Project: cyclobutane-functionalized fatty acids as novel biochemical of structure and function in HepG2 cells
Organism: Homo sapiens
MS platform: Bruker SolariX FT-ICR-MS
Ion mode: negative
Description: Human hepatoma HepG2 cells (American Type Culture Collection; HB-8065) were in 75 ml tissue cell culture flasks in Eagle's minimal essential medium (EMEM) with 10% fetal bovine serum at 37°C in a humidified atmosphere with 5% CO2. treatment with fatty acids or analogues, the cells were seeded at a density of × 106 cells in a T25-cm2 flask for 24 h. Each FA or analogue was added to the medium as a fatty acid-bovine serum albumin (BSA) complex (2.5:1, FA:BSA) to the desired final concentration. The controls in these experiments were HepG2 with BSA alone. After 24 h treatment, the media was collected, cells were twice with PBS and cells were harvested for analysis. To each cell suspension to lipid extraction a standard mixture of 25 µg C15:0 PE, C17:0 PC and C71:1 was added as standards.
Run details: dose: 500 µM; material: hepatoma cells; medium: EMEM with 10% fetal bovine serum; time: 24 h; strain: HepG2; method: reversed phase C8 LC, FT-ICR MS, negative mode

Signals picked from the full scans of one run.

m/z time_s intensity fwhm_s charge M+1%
858.644 1622 2.1e5 13 1 60
699.482 1622 1.7e5 42 - -
818.444 1623 1.8e5 14 - -
1004.694 1626 2.2e5 11 - -
692.605 1627 1.3e6 10 1 49
256.195 1628 4.9e5 14 - -
804.491 1628 2.7e5 13 - -
776.482 1629 8.7e5 17 1 42
1005.697 1629 1.7e5 7 - -
666.591 1630 5.7e5 11 1 59
1474.016 1630 1.4e5 9 - -
802.495 1631 6.7e5 15 1 48
838.538 1632 9.9e5 35 - -
1196.742 1632 2.6e5 8 1 68
1034.702 1633 1.1e6 10 1 47
1526.045 1633 2.1e5 19 - -
779.481 1633 1.4e5 18 - -
884.605 1633 1.8e5 157 - -
808.403 1634 2.0e6 9 1 38
1536.029 1634 4.0e5 17 - -
718.620 1634 1.9e5 16 1 69
718.599 1634 1.5e5 13 1 56
256.195 1635 7.2e5 13 - -
766.521 1636 3.6e6 20 1 43
730.523 1636 5.4e5 28 1 49
1471.056 1636 2.4e5 39 - -
1248.260 1637 6.1e5 8 1 77
839.542 1637 5.9e5 30 - -
1537.033 1637 3.3e5 16 - -
255.523 1637 2.1e5 19 - -
1541.052 1637 1.8e5 11 - -
768.583 1637 1.5e5 10 - -
756.537 1638 6.0e5 22 - -
1247.259 1638 4.9e5 9 - -
872.659 1638 4.7e5 8 - -
981.099 1638 1.4e5 13 - -
834.505 1640 1.4e5 19 - -
757.541 1641 2.6e5 18 1 34
873.663 1641 2.3e5 12 - -
820.565 1642 3.4e5 20 - -
1018.708 1642 2.7e5 9 - -
782.551 1642 1.8e5 21 1 52
671.068 1642 1.5e5 68 - -
706.620 1642 1.5e5 22 - -
1498.009 1642 1.4e5 30 - -
778.532 1644 2.4e5 77 - -
247.522 1645 3.8e5 11 - -
1019.712 1645 2.0e5 9 - -
821.569 1646 1.8e5 30 - -
681.609 1646 1.8e5 9 - -
680.605 1649 3.6e5 10 - -
1472.058 1649 2.5e5 29 - -
856.665 1649 2.2e5 8 - -
846.473 1649 1.8e5 13 - -
700.514 1649 1.6e5 21 - -
247.522 1650 5.4e5 4 - -
256.529 1650 4.5e5 4 - -
745.529 1651 2.2e5 16 - -
771.545 1652 4.4e5 22 - -
831.529 1652 2.4e5 34 - -
837.524 1652 2.2e5 46 - -
1502.034 1652 1.5e5 39 - -
256.195 1653 1.0e6 23 3 46
810.506 1653 2.1e5 26 1 56
1527.049 1653 1.5e5 36 - -
768.536 1654 1.9e7 37 1 49
769.502 1654 1.7e5 33 - -
1445.039 1654 1.5e5 5 - -
1538.044 1655 1.5e6 18 1 89
742.496 1655 4.1e5 23 1 42
1486.012 1655 3.7e5 15 - -
384.286 1655 2.7e5 37 2 51
1474.015 1655 2.5e5 22 - -
832.533 1655 1.4e5 28 - -
836.521 1656 4.3e5 47 - -
670.073 1656 2.4e5 39 - -
742.522 1657 1.2e7 22 1 42
1512.028 1657 1.3e6 15 1 92
247.522 1657 7.5e5 13 3 39
769.522 1657 7.1e5 39 - -
768.498 1657 3.5e5 38 - -
768.574 1658 3.1e5 26 1 51
1500.025 1658 3.1e5 41 1 87
1541.055 1658 3.0e5 20 - -
1487.016 1658 2.9e5 21 - -
768.593 1658 1.6e5 12 1 59
384.273 1658 1.6e5 35 - -
742.557 1659 2.1e5 12 - -
371.278 1659 1.7e5 23 - -
742.479 1659 1.6e5 31 1 73
1475.018 1659 2.0e5 33 - -
1321.271 1662 2.5e5 9 - -
802.540 1663 6.3e5 74 - -
1322.271 1663 4.1e5 10 1 98
836.433 1664 2.2e6 11 1 41
694.621 1666 6.7e5 11 1 54
1488.025 1666 3.4e5 33 1 88
1462.019 1667 1.9e5 22 - -
836.455 1667 1.5e5 9 - -
815.543 1669 8.0e5 41 - -
777.529 1670 8.2e5 87 - -
1463.022 1670 2.0e5 31 - -
803.544 1673 3.5e5 70 - -
239.522 1675 5.4e5 9 - -
776.508 1676 1.9e5 77 - -
840.556 1676 1.7e5 33 - -
776.544 1676 1.5e5 64 - -
814.540 1676 1.5e6 49 - -
771.555 1678 5.4e5 30 - -
816.546 1678 2.7e5 25 - -
744.510 1678 1.7e5 36 - -
718.480 1678 1.6e5 13 - -
248.529 1678 1.5e5 25 - -
718.486 1679 2.3e5 24 - -
718.495 1680 4.4e5 20 - -
746.544 1681 7.3e5 22 - -
812.523 1681 1.6e5 34 - -
776.526 1682 1.7e6 91 - -
750.512 1682 7.1e5 86 1 44
1490.039 1682 2.6e5 18 1 87
749.567 1682 1.7e5 66 - -
1465.039 1683 5.3e5 18 1 55
1451.023 1683 2.6e5 28 - -
1534.034 1683 1.8e5 22 - -
744.538 1684 5.8e6 23 1 47
770.553 1684 1.0e6 30 - -
1395.283 1684 3.8e5 7 1 109
745.525 1684 2.3e5 33 - -
1476.032 1684 2.2e5 26 1 89
718.573 1684 1.5e5 21 1 63
1421.045 1684 1.4e5 20 1 85
781.516 1685 2.0e5 24 1 60
772.559 1685 2.0e5 26 1 49
718.523 1685 1.5e7 26 1 44
239.522 1685 9.5e5 21 3 41
1438.017 1685 6.6e5 20 1 95
1464.034 1685 6.2e5 17 - -
830.505 1685 3.5e5 16 - -
248.194 1685 3.1e5 24 - -
1535.039 1685 2.4e5 25 - -
359.277 1685 2.3e5 18 - -
786.508 1686 2.7e5 30 1 56
718.499 1687 5.4e5 15 1 47
1450.016 1688 2.5e5 30 - -
719.511 1689 5.3e5 27 - -
718.564 1689 1.7e5 18 1 67
1452.022 1689 1.6e5 8 - -
1516.053 1689 1.6e5 8 - -
864.463 1691 1.9e6 10 1 39
828.510 1691 8.9e5 22 1 62
828.557 1692 1.6e5 15 - -
796.570 1693 1.4e5 11 - -
831.510 1694 1.7e5 19 - -
1469.297 1704 3.1e5 7 1 118
889.716 1711 1.1e6 15 1 24
887.710 1711 5.1e6 14 - -
295.924 1711 2.9e5 14 3 58
888.713 1714 3.1e6 15 - -
892.493 1719 4.1e5 6 1 56
747.548 1720 3.1e5 23 - -
776.526 1722 6.4e5 26 - -
1543.311 1722 1.7e5 8 1 141
744.538 1722 1.6e5 18 1 58
873.695 1723 1.6e5 9 1 64
742.522 1724 1.6e5 20 1 49
978.754 1725 2.2e5 19 - -
768.537 1725 2.0e5 23 - -
748.552 1725 1.6e5 25 - -
875.711 1726 2.3e5 10 1 67
951.737 1726 1.7e5 20 - -
815.542 1726 1.6e5 23 - -
882.598 1727 1.6e5 31 - -
751.514 1727 1.4e5 22 - -
1027.763 1728 4.2e5 9 1 53
977.751 1728 2.5e5 15 - -
991.766 1728 1.8e5 13 - -
959.682 1728 1.6e5 8 1 86
794.581 1729 2.0e5 22 - -
265.202 1729 1.7e5 28 - -
935.684 1730 1.5e5 11 1 60
797.559 1731 2.1e5 22 - -
794.551 1732 6.0e6 28 1 53
264.867 1732 3.5e5 16 - -
1590.068 1732 1.4e5 8 - -
925.723 1735 2.6e5 12 1 69
900.712 1737 1.6e5 10 - -
671.068 1737 1.6e5 6 - -
927.739 1738 5.0e5 13 - -
901.725 1738 4.1e5 11 - -
920.522 1738 4.1e5 11 1 41
1618.322 1739 1.8e5 7 1 105
902.728 1740 3.9e5 10 - -
1020.799 1741 1.6e5 13 - -
986.699 1742 2.6e5 10 - -
985.696 1742 2.2e5 14 - -
1003.766 1742 1.9e5 22 1 70
987.712 1744 4.2e5 12 1 70
1019.795 1744 2.2e5 12 - -
903.741 1745 3.8e5 8 1 68
961.697 1745 3.1e5 13 1 87
877.726 1745 1.7e5 12 1 69
1047.685 1746 1.5e5 10 - -
963.714 1748 2.8e5 10 1 79
953.752 1753 9.3e5 12 1 60
951.737 1753 3.1e5 11 1 78
1692.329 1754 1.7e5 6 1 142
928.742 1755 4.2e5 10 - -
930.757 1756 5.1e5 13 1 33
1013.725 1758 8.5e5 10 1 66
929.754 1759 7.7e5 12 - -
904.743 1759 1.4e5 7 - -
948.551 1761 2.3e5 10 1 54
989.727 1763 1.0e6 9 1 69
1015.742 1763 6.8e5 10 1 71
1075.713 1764 1.8e5 7 1 65
979.797 1767 1.4e5 5 - -
979.767 1769 1.6e6 11 1 71
984.792 1769 1.5e5 11 - -
1767.325 1770 1.4e5 9 - -
981.782 1772 1.8e6 13 1 71
955.768 1773 1.7e6 13 1 62
1041.754 1775 1.5e6 10 1 66
1021.811 1778 2.8e5 8 1 49
976.580 1779 2.0e5 8 - -
335.959 1785 3.5e5 12 3 68
1007.796 1786 6.1e6 13 1 70
1024.785 1790 2.1e5 18 - -
983.797 1791 5.1e5 9 1 60
887.709 1795 1.8e5 39 - -
796.567 1797 2.5e5 25 - -
1004.611 1798 2.4e5 10 1 75
980.770 1798 1.5e5 51 - -
979.766 1800 2.1e5 49 - -
770.570 1800 1.9e5 47 - -
771.555 1801 1.2e6 43 1 29
797.570 1802 1.6e5 30 - -
956.771 1805 1.5e5 40 - -
982.785 1808 1.5e5 51 - -
742.522 1809 1.5e5 58 - -
256.867 1810 1.4e5 42 - -
770.552 1811 2.6e6 42 - -
883.601 1811 1.5e5 17 - -
778.532 1813 1.5e5 39 - -
747.548 1827 3.5e5 177 - -
1041.755 1834 1.6e5 25 - -
718.523 1836 1.8e5 63 - -
814.540 1844 2.1e5 34 - -
768.536 1846 1.5e5 31 - -
883.602 1853 1.6e5 48 - -
778.532 1861 1.9e5 42 - -
748.552 1862 1.5e5 58 - -
768.536 1866 1.7e5 66 - -
742.522 1869 1.6e5 9 - -
766.521 1884 1.5e5 58 - -
772.569 1888 1.4e5 21 - -
883.602 1941 1.9e5 56 - -
766.521 1947 1.4e5 17 - -
794.551 1955 1.7e5 39 - -
883.601 1958 1.4e5 9 - -
882.598 1969 2.6e5 88 - -
776.526 1975 1.2e6 826 - -
750.568 1978 1.4e5 44 - -
883.602 1980 1.5e5 53 - -
750.567 2019 1.5e5 6 - -
777.529 2032 5.1e5 606 - -
766.521 2149 1.4e5 10 - -
750.512 2150 4.5e5 260 - -
751.515 2172 2.3e5 29 - -
778.532 2202 1.9e5 118 - -
829.558 2225 1.5e5 71 - -
844.510 2228 1.4e5 24 - -
793.515 2229 1.5e5 79 - -
1421.882 2290 1.5e5 25 - -
671.068 2297 1.8e5 12 - -
1422.887 2299 1.7e5 28 - -
793.515 2307 1.4e5 26 - -
1396.873 2311 1.7e5 69 - -
1421.884 2314 1.9e5 38 - -
1369.858 2329 1.6e5 83 - -
1422.887 2330 2.1e5 6 - -
1395.869 2330 2.1e5 54 - -
778.532 2335 1.5e5 83 - -
1370.862 2340 1.7e5 64 - -
803.543 2346 3.0e5 162 - -
1395.870 2368 1.5e5 31 - -
1449.912 2439 2.2e5 66 - -
1450.916 2453 2.0e5 74 1 77
1424.902 2480 3.4e5 75 - -
750.568 2481 2.1e5 23 - -
1425.905 2484 1.8e5 34 - -
1372.877 2492 2.3e5 42 - -
1423.899 2493 3.7e5 88 - -
1425.902 2495 1.6e5 4 - -
878.567 2495 1.5e5 73 - -
1397.885 2500 3.9e5 82 - -
1425.905 2503 1.6e5 31 - -
1398.889 2520 3.6e5 68 - -
1371.874 2523 2.4e5 59 - -
844.510 2533 1.4e5 12 - -
827.084 2571 1.5e5 78 - -
844.510 2600 1.6e5 54 - -
766.521 2621 1.5e5 43 - -
747.548 2623 1.6e5 29 - -
1399.899 2631 1.6e5 21 - -
844.510 2646 1.6e5 22 - -
1452.932 2647 2.4e5 40 - -
878.567 2648 1.7e5 53 - -
1451.928 2669 2.4e5 87 - -
882.599 2676 1.4e5 80 - -
1427.919 2677 2.1e5 152 - -
1425.914 2702 4.3e5 133 - -
844.510 2703 1.5e5 21 - -
1426.917 2712 3.5e5 102 - -
882.599 2730 1.4e5 10 - -
1399.901 2743 3.4e5 89 1 80
1401.908 2749 1.7e5 92 - -
827.082 2764 1.5e5 42 - -
751.515 2774 1.5e5 74 - -
671.068 2787 1.5e5 58 - -
854.568 2790 1.4e5 36 - -
671.068 2842 1.5e5 4 - -
1400.905 2861 1.8e5 51 - -
878.567 2907 1.5e5 65 - -
671.068 2914 1.4e5 103 - -
1425.913 2938 1.5e5 27 - -
854.569 2956 2.1e5 21 - -
827.083 2986 1.4e5 137 - -
857.653 2994 1.5e5 7 - -
882.597 3022 1.7e5 12 - -
671.068 3028 1.5e5 37 - -
742.522 3038 1.5e5 53 - -
1453.944 3059 1.7e5 24 - -
1454.949 3064 1.5e5 8 - -
845.513 3065 1.5e5 26 - -
1427.928 3066 2.8e5 31 1 124
768.537 3069 1.8e5 34 - -
742.522 3070 1.9e5 32 1 46
870.524 3073 2.2e5 28 - -
830.558 3075 1.9e5 37 - -
878.567 3076 3.2e5 32 - -
858.655 3076 2.2e5 46 - -
897.542 3076 1.5e5 12 - -
844.510 3076 2.7e5 17 - -
859.603 3077 1.9e5 16 - -
750.512 3078 6.1e5 34 1 48
804.546 3078 1.9e5 37 - -
882.599 3079 2.4e5 30 1 63
896.538 3079 2.3e5 13 - -
858.600 3080 2.6e5 29 - -
806.571 3080 1.4e5 44 - -
802.540 3081 1.3e6 42 1 48
776.526 3081 1.2e6 43 1 50
964.522 3081 1.4e5 18 - -
827.083 3084 2.2e5 85 - -
778.532 3085 1.9e5 39 - -
829.558 3085 7.4e5 39 - -
855.572 3086 2.3e5 35 - -
827.542 3086 1.9e5 44 - -
828.555 3088 1.4e6 44 - -
879.571 3088 2.1e5 34 - -
751.571 3088 1.5e5 32 - -
857.652 3089 3.3e5 26 - -
854.569 3090 4.6e5 38 - -
750.568 3092 5.1e5 44 - -
747.549 3093 2.5e5 23 1 54
749.564 3094 1.1e6 44 - -
826.539 3094 3.8e5 34 - -
836.500 3100 1.6e5 29 - -
830.559 3104 1.5e5 10 - -
826.087 3111 3.6e5 57 - -
194.927 3115 1.7e5 15 - -
671.068 3145 2.3e5 9 - -
671.068 3281 1.7e5 25 - -
671.068 3371 1.4e5 127 - -
827.083 3373 1.4e5 80 - -
671.068 3534 1.5e5 74 - -
671.068 3561 1.5e5 28 - -
827.084 3563 1.5e5 31 - -
